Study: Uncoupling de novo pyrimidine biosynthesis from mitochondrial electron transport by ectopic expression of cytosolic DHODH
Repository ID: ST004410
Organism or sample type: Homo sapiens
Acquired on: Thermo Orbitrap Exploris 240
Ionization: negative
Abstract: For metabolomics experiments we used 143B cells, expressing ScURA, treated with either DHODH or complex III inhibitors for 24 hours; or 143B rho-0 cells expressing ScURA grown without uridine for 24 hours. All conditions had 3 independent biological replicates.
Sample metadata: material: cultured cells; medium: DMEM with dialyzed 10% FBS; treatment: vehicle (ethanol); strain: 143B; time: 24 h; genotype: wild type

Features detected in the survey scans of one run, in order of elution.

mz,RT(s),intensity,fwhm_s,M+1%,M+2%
76.970,305,1.9e5,31,-,-
415.173,306,2.7e5,20,-,-
281.249,306,2.2e5,53,-,-
115.076,306,1.1e5,8,-,-
424.172,308,2.6e5,10,-,-
102.056,308,1.4e5,12,-,-
174.957,309,2.2e5,10,-,-
143.108,310,1.2e5,7,-,-
60.999,310,5.7e5,12,-,-
61.004,310,1.8e5,13,-,-
283.078,311,6.2e5,45,-,-
194.906,312,5.1e5,5,-,-
253.217,312,2.4e5,20,-,-
331.029,312,2.0e5,7,-,-
297.243,312,1.1e5,7,-,-
60.982,313,2.8e5,18,-,-
61.006,313,2.3e5,24,-,-
89.043,313,1.6e5,17,-,-
237.134,313,1.2e5,9,-,-
182.964,314,5.7e5,101,-,-
151.026,314,1.4e5,14,-,-
100.986,315,2.7e5,38,-,-
325.184,316,1.8e5,8,-,-
60.986,317,6.2e5,7,-,-
122.968,317,1.6e5,10,-,-
131.071,317,1.4e5,6,-,-
166.994,317,1.4e5,7,-,-
61.000,318,5.8e5,10,-,-
165.041,318,1.4e5,21,-,-
116.072,319,1.7e6,7,-,-
226.862,319,4.6e5,26,-,-
71.014,319,2.7e5,9,-,-
94.981,322,1.4e6,67,-,-
73.030,322,5.4e5,66,-,-
87.045,322,1.7e5,22,-,-
115.076,322,1.1e5,7,-,-
128.997,323,2.1e5,19,-,-
172.958,324,2.8e5,30,-,-
115.004,325,3.7e5,18,-,-
185.118,325,1.5e5,7,-,-
